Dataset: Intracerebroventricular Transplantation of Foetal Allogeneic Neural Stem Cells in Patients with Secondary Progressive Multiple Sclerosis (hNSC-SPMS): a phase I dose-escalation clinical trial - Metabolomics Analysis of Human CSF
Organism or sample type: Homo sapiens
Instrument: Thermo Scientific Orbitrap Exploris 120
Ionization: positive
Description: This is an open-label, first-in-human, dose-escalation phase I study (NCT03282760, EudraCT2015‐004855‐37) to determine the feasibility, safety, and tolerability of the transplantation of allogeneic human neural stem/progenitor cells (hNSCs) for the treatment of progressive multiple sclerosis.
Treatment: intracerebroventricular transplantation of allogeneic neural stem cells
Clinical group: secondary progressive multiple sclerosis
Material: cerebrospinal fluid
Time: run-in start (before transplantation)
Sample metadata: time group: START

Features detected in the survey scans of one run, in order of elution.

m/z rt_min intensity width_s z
216.9227 2.80 4.9e5 2 -
473.1151 2.80 4.3e5 2 1
467.1239 2.80 3.3e5 2 1
447.1000 2.80 2.6e5 2 1
171.9430 2.80 2.4e5 1 -
218.9197 2.80 1.6e5 2 -
352.8976 2.80 1.4e5 4 -
80.9479 2.80 1.3e5 1 -
359.0285 2.80 1.3e5 2 1
173.9412 2.80 1.2e5 1 -
382.0445 2.80 1.0e5 2 -
535.1706 2.80 1.0e5 1 -
242.9255 2.80 9.0e4 1 -
414.1069 2.80 8.1e4 1 -
944.5578 2.80 8.1e4 2 1
503.1621 2.80 7.5e4 2 -
902.5864 2.80 7.4e4 2 1
256.9621 2.80 7.2e4 1 -
120.9873 2.80 6.5e4 2 -
132.9873 2.80 6.2e4 2 -
542.9279 2.80 5.8e4 2 -
284.9102 2.80 5.6e4 2 -
136.0482 2.80 5.2e4 3 -
918.5423 2.80 5.2e4 4 -
175.0342 2.80 5.1e4 1 -
326.9665 2.80 5.0e4 2 -
341.0179 2.80 4.8e4 3 -
504.1582 2.80 4.6e4 1 -
132.0033 2.80 3.9e4 1 -
433.0471 2.80 3.9e4 1 -
429.0888 2.81 5.8e5 2 1
373.0806 2.81 5.9e4 4 -
763.0837 2.81 2.3e5 1 1
711.1283 2.81 1.4e5 1 1
717.0785 2.81 9.9e4 1 -
614.0672 2.81 5.6e4 3 -
291.1931 2.81 4.4e4 8 -
338.3418 2.82 3.8e5 3 1
636.1307 2.82 1.2e5 3 -
570.4580 2.82 1.1e5 1 -
709.1485 2.82 6.7e4 1 -
594.1586 2.82 6.3e4 2 -
725.1436 2.82 6.1e4 2 1
789.6195 2.82 4.9e4 15 -
757.3871 2.82 4.7e4 1 -
721.1853 2.82 4.1e5 3 1
861.2025 2.82 3.0e5 2 1
526.4316 2.82 2.4e5 2 1
505.0870 2.82 1.9e5 2 1
374.3030 2.82 1.8e5 3 1
225.0430 2.82 1.0e5 1 -
695.0968 2.82 7.2e4 2 1
713.1073 2.83 1.5e5 1 1
451.3396 2.83 1.1e5 1 -
556.8602 2.83 7.7e4 7 -
809.0847 2.83 7.2e4 2 -
795.5750 2.83 5.6e4 2 2
254.6452 2.83 5.5e4 2 -
437.1935 2.83 5.1e4 2 -
710.1495 2.83 5.0e4 2 1
703.8677 2.83 4.8e4 2 -
174.0292 2.83 4.7e4 2 -
239.2370 2.83 1.9e5 2 -
234.1319 2.83 1.8e5 2 -
353.2663 2.83 1.6e5 2 1
427.2457 2.83 8.0e4 1 -
358.2438 2.83 5.8e4 1 -
841.0615 2.83 5.7e4 1 -
797.3792 2.83 4.1e4 2 -
425.2875 2.84 5.7e5 1 1
113.0711 2.84 3.8e5 1 -
140.0683 2.84 3.2e5 4 -
124.0870 2.84 2.9e5 1 -
905.0804 2.84 2.6e5 2 1
83.0604 2.84 2.0e5 1 -
188.0004 2.84 6.2e4 2 -
917.1533 2.84 5.7e4 2 1
575.1266 2.84 4.0e4 2 -
785.1468 2.84 4.9e5 2 1
482.4054 2.84 4.2e5 3 1
702.2141 2.84 3.6e5 3 1
540.8897 2.84 2.4e5 25 -
768.1185 2.84 1.5e5 1 1
781.1892 2.84 1.1e5 2 1
724.1843 2.84 8.0e4 3 -
438.3791 2.84 4.4e5 2 1
716.2297 2.84 4.4e5 2 1
394.3528 2.84 4.2e5 2 1
635.1302 2.84 2.7e5 3 -
350.3265 2.84 1.8e5 1 -
727.1229 2.84 1.8e5 2 1
472.9021 2.84 1.7e5 16 -
651.1257 2.84 1.7e5 1 -
878.2841 2.84 1.2e5 1 1
311.2558 2.84 1.2e5 1 -
637.1278 2.84 1.0e5 2 -
598.1485 2.84 9.1e4 1 -
603.1041 2.84 8.7e4 1 -
780.1917 2.84 8.7e4 2 -
876.2676 2.84 7.1e4 1 1
629.1954 2.84 6.2e4 2 -
599.1480 2.84 5.9e4 1 -
151.0964 2.84 5.4e4 1 -
811.6691 2.84 4.6e4 4 -
125.0711 2.84 4.0e4 3 -
121.9663 2.85 5.4e5 3 -
103.9555 2.85 3.0e5 1 -
377.3264 2.85 1.2e5 2 -
99.5125 2.85 4.0e4 2 -
149.0444 2.85 4.1e5 1 -
447.1173 2.86 4.7e5 2 -
299.0794 2.86 2.6e5 2 -
281.0464 2.86 1.9e5 2 -
225.0428 2.86 1.8e5 1 -
584.1101 2.87 7.0e5 1 -
298.0818 2.87 5.9e5 2 -
543.1031 2.87 5.6e5 2 -
541.1432 2.87 5.6e5 2 -
322.0779 2.87 4.8e5 2 -
568.1916 2.87 3.9e5 2 -
634.8764 2.87 3.5e5 18 -
139.9077 2.87 3.5e5 1 -
300.0611 2.87 3.1e5 2 -
168.0549 2.87 2.5e5 2 -
282.0511 2.87 2.4e5 2 -
770.8513 2.87 2.3e5 7 -
191.0709 2.87 2.3e5 1 -
73.0465 2.87 5.3e5 2 -
315.0929 2.87 5.2e5 2 -
617.0911 2.88 4.2e5 2 -
608.8771 2.88 2.9e5 12 -
150.0444 2.88 2.2e5 3 -
695.1064 2.88 2.1e5 2 -
264.0902 2.88 2.1e5 3 -
389.1122 2.88 1.8e5 2 -
207.0324 2.88 1.3e5 2 -
308.0257 2.88 4.5e5 3 -
241.0742 2.88 2.3e5 3 -
472.9018 2.88 2.2e5 2 -
523.0971 2.88 3.3e5 1 -
102.1279 2.88 3.1e5 4 -
708.1708 2.88 2.9e5 1 -
709.1488 2.89 6.9e5 1 1
540.1246 2.89 5.7e5 1 -
247.1666 2.89 4.3e5 4 -
702.8641 2.89 3.6e5 23 -
711.1281 2.89 2.7e5 1 -
712.1277 2.89 2.6e5 1 -
103.9556 2.89 1.4e5 2 -
451.3397 2.89 3.8e5 1 -
727.1228 2.89 2.9e5 1 -
702.2138 2.89 2.1e5 1 -
852.2513 2.89 2.0e5 2 1
906.8264 2.89 7.7e4 2 -
85.0762 2.90 2.1e5 2 -
125.0711 2.90 8.2e4 1 -
704.2126 2.90 6.0e4 1 -
80.9479 2.90 5.3e4 1 -
378.7571 2.91 4.7e4 2 2
683.5437 2.91 3.1e5 1 1
421.2538 2.91 2.9e5 1 1
358.2439 2.91 1.9e5 2 2
239.2370 2.91 1.7e5 2 -
234.1319 2.91 1.5e5 3 -
254.6452 2.92 4.0e4 2 -
140.0683 2.93 2.9e5 5 -
234.6337 2.93 5.2e4 2 -
727.1227 2.93 3.1e5 1 1
447.0996 2.93 1.7e5 2 1
919.1520 2.93 1.2e5 2 -
651.1252 2.93 9.0e4 2 1
787.1252 2.93 4.4e4 2 -
355.0699 2.93 4.4e5 2 1
785.1468 2.93 4.3e5 1 1
669.1563 2.93 3.9e5 1 1
635.1299 2.93 2.5e5 2 1
781.1886 2.93 1.0e5 3 1
780.1917 2.93 7.8e4 1 -
373.0811 2.93 7.1e4 2 -
857.1845 2.93 6.7e4 2 -
322.0778 2.93 5.7e4 5 -
835.6679 2.93 4.7e4 2 -
355.2820 2.94 2.2e5 2 1
732.2250 2.94 2.1e5 1 1
558.1695 2.94 2.0e5 3 -
725.1229 2.94 1.5e5 1 1
731.1312 2.94 1.5e5 1 1
299.0618 2.94 1.4e5 2 -
248.0589 2.94 1.2e5 2 -
852.2516 2.94 1.0e5 3 -
540.1466 2.94 1.0e5 2 -
630.1746 2.94 8.5e4 2 -
858.1853 2.94 7.1e4 2 1
581.1140 2.94 6.8e4 2 1
105.0425 2.94 5.6e4 16 -
822.0926 2.94 4.4e4 2 -
598.1481 2.94 4.0e4 2 -
103.9554 2.94 3.3e5 2 -
480.1574 2.94 2.5e5 10 -
582.2077 2.94 2.4e5 4 1
105.9537 2.94 1.6e5 2 -
488.1093 2.94 1.4e5 7 -
912.1974 2.94 1.2e5 2 1
635.1484 2.94 1.0e5 7 -
363.9299 2.94 8.2e4 8 -
412.0932 2.94 7.3e4 4 -
383.2042 2.94 7.3e4 11 -
229.1410 2.94 7.0e4 22 -
482.1537 2.94 6.9e4 7 -
628.1204 2.94 6.0e4 3 -
389.1119 2.94 5.8e4 4 -
75.0998 2.94 5.5e4 5 -
905.0802 2.94 3.9e4 2 1
121.9663 2.95 6.2e5 7 1
472.9021 2.95 2.1e5 7 -
145.9792 2.95 1.0e5 7 -
431.9173 2.95 8.9e4 8 -
624.8476 2.95 5.7e4 8 -
427.2206 2.95 5.7e4 22 -
150.1277 2.95 5.4e4 22 -
466.1280 2.95 4.7e4 4 -
242.9255 2.95 4.6e4 7 -
118.0864 2.95 1.9e5 15 -
795.2070 2.95 1.8e5 3 1
575.1057 2.95 1.7e5 5 1
100.0759 2.95 7.2e4 7 -
294.9390 2.96 6.0e5 9 -
799.1624 2.96 4.6e5 3 1
702.2141 2.96 3.2e5 7 -
147.9837 2.96 3.1e5 7 -
794.2068 2.96 2.1e5 3 -
676.8650 2.96 5.8e4 7 -
110.5219 2.96 4.6e4 2 -
727.1439 2.96 4.0e4 4 1
487.1091 2.96 4.6e5 14 -
247.1666 2.96 3.0e5 7 -
540.8897 2.96 2.3e5 7 -
840.1578 2.96 1.7e5 2 1
130.1591 2.96 1.5e5 22 -
376.3187 2.96 1.0e5 3 1
705.2125 2.96 5.4e4 2 -
803.1589 2.96 5.2e4 3 -
859.2068 2.96 4.7e4 3 -
633.4557 2.96 4.6e4 2 -
511.1283 2.96 4.3e4 1 -
845.1134 2.97 2.0e5 2 1
228.9557 2.97 7.1e4 8 -
556.8603 2.97 6.6e4 8 -
112.0181 2.97 5.9e4 19 -
667.1769 2.97 5.0e4 4 1
413.0909 2.97 4.3e4 8 -
796.0776 2.97 4.1e4 9 -
109.5218 2.97 4.1e4 6 -
619.0986 2.97 6.9e5 2 1
707.1697 2.97 5.6e5 7 1
614.1431 2.97 4.2e5 2 1
124.0870 2.97 2.9e5 1 -
703.2145 2.97 1.9e5 6 -
589.4289 2.97 1.3e5 1 1
338.3419 2.97 1.1e5 3 1
171.1492 2.97 7.0e4 22 -
101.1075 2.97 5.7e4 5 -
431.0681 2.97 4.8e4 2 -
103.9555 2.97 3.0e5 9 -
687.1667 2.97 1.5e5 2 1
685.1875 2.97 1.2e5 4 -
597.1167 2.97 1.1e5 2 1
584.4738 2.97 7.9e4 3 1
636.1489 2.97 4.6e4 6 -
284.9101 2.97 4.3e4 8 -
542.9280 2.97 3.9e4 7 -
687.1857 2.98 5.4e4 4 1
116.1435 2.98 4.5e4 9 -
429.0888 2.99 5.0e5 2 1
447.0995 2.99 3.6e5 2 1
83.0605 2.99 3.3e5 1 -
426.2181 2.99 3.3e5 23 -
102.1279 2.99 2.3e5 22 -
545.4027 2.99 2.1e5 3 1
87.0918 2.99 2.1e5 1 -
540.4475 2.99 1.6e5 3 1
775.1569 2.99 1.5e5 4 1
101.0711 2.99 1.4e5 1 -
357.0494 2.99 8.7e4 2 -
125.0711 2.99 4.8e4 7 -
809.0848 2.99 4.0e4 6 -
145.9855 2.99 6.2e5 7 -
725.1228 2.99 2.8e5 2 1
669.1563 2.99 2.1e5 2 1
731.1310 2.99 1.4e5 2 1
111.0204 2.99 1.3e5 7 -
732.2249 2.99 1.2e5 3 -
158.0964 2.99 1.0e5 22 -
792.2278 2.99 1.0e5 2 1
627.1197 2.99 9.4e4 4 -
686.1879 2.99 7.8e4 3 -
213.1418 2.99 6.4e4 19 -
110.5218 2.99 5.8e4 2 -
80.0496 3.00 6.9e5 22 -
797.1833 3.00 2.5e5 3 1
608.8772 3.00 2.1e5 7 -
496.4211 3.00 1.5e5 3 1
256.2635 3.00 1.5e5 2 -
88.1122 3.00 7.2e4 14 -
100.1123 3.00 6.3e4 21 -
723.3606 3.00 6.2e4 6 1
147.9774 3.00 6.0e4 6 -
811.6020 3.00 4.0e4 2 -
501.3765 3.00 3.9e5 4 1
69.0446 3.00 1.4e5 10 -
113.0711 3.01 4.4e5 1 -
124.0871 3.01 4.1e5 1 -
83.0605 3.01 3.1e5 1 -
794.2271 3.01 5.2e4 3 1
248.1699 3.01 4.7e4 6 -
170.0964 3.01 9.1e4 22 -
481.1569 3.01 7.5e4 8 -
88.0758 3.01 7.1e4 22 -
573.1475 3.01 6.8e4 1 -
744.8527 3.01 6.5e4 7 -
800.1831 3.01 4.9e4 2 1
619.0985 3.02 3.6e5 2 1
452.3948 3.02 1.4e5 2 1
705.2128 3.02 4.1e4 2 -
630.1925 3.02 5.1e4 6 -
391.3419 3.02 4.4e4 2 -
245.2264 3.02 4.2e4 1 -
408.3685 3.02 2.1e5 2 1
455.3345 3.03 1.6e5 1 1
282.2792 3.03 1.1e5 1 -
848.1117 3.03 5.9e4 4 -
369.2976 3.03 6.4e5 4 1
841.1584 3.03 1.1e5 4 -
695.0964 3.03 9.4e4 4 1
364.3423 3.03 9.1e4 1 -
376.0629 3.04 4.2e4 1 -
523.0976 3.05 6.2e5 2 1
114.0735 3.05 6.0e5 2 1
725.0994 3.05 4.1e5 2 1
639.1015 3.05 1.7e5 2 1
579.1061 3.05 1.7e5 4 1
613.1479 3.05 1.3e5 2 -
876.5706 3.05 1.2e5 10 1
475.0036 3.05 1.1e5 1 1
618.1534 3.05 9.5e4 2 1
563.0746 3.05 9.5e4 2 1
546.1139 3.05 9.1e4 2 1
507.0663 3.05 7.1e4 2 1
850.5548 3.05 6.8e4 15 -
567.0613 3.05 6.5e4 2 -
375.0637 3.05 5.8e4 2 2
793.0867 3.05 4.8e4 2 1
840.1580 3.05 1.6e5 3 -
812.6173 3.05 1.3e5 15 -
861.0739 3.05 8.7e4 2 1
788.6123 3.05 8.0e4 13 1
929.0616 3.05 4.5e4 2 -
711.1282 3.06 3.6e5 1 1
845.1134 3.06 1.9e5 4 1
706.1726 3.06 1.6e5 1 -
764.1600 3.06 1.3e5 2 1
573.1474 3.06 8.5e4 2 1
568.1918 3.06 6.0e4 2 -
325.2714 3.06 5.6e4 5 -
843.1563 3.06 5.0e4 4 -
729.1224 3.06 4.8e4 1 1
794.2071 3.06 3.3e5 2 1
745.1545 3.06 3.0e5 3 1
727.1435 3.06 1.1e5 2 1
769.1153 3.06 9.6e4 2 1
799.1625 3.06 6.9e5 3 1
762.1809 3.06 9.0e4 2 1
835.1236 3.06 7.8e4 2 -
836.1243 3.06 7.2e4 2 1
744.1755 3.06 5.0e4 2 1
672.2214 3.06 4.9e4 2 1
671.2210 3.06 4.9e4 1 -
783.1675 3.07 3.8e5 2 1
778.2120 3.07 1.2e5 2 1
665.1197 3.07 6.3e4 1 -
743.1751 3.07 5.6e4 2 -
905.0803 3.07 4.1e4 2 1
653.1246 3.07 4.1e4 3 -
141.1023 3.08 6.2e4 12 -
110.0202 3.08 5.6e5 22 -
294.9390 3.09 5.6e5 12 -
614.1431 3.09 3.3e5 2 1
695.0966 3.09 1.9e5 2 1
501.3765 3.09 9.2e4 2 1
363.9298 3.09 7.7e4 11 -
556.8602 3.09 6.5e4 11 -
690.1414 3.09 5.2e4 2 1
110.5218 3.09 4.3e4 2 -
406.9526 3.09 4.1e4 10 -
83.0605 3.10 1.1e5 1 -
352.8976 3.10 9.5e4 11 -
163.0978 3.10 5.2e4 1 -
109.0226 3.10 4.9e4 8 -
387.1326 3.10 3.5e5 1 1
369.1220 3.10 1.2e5 1 -
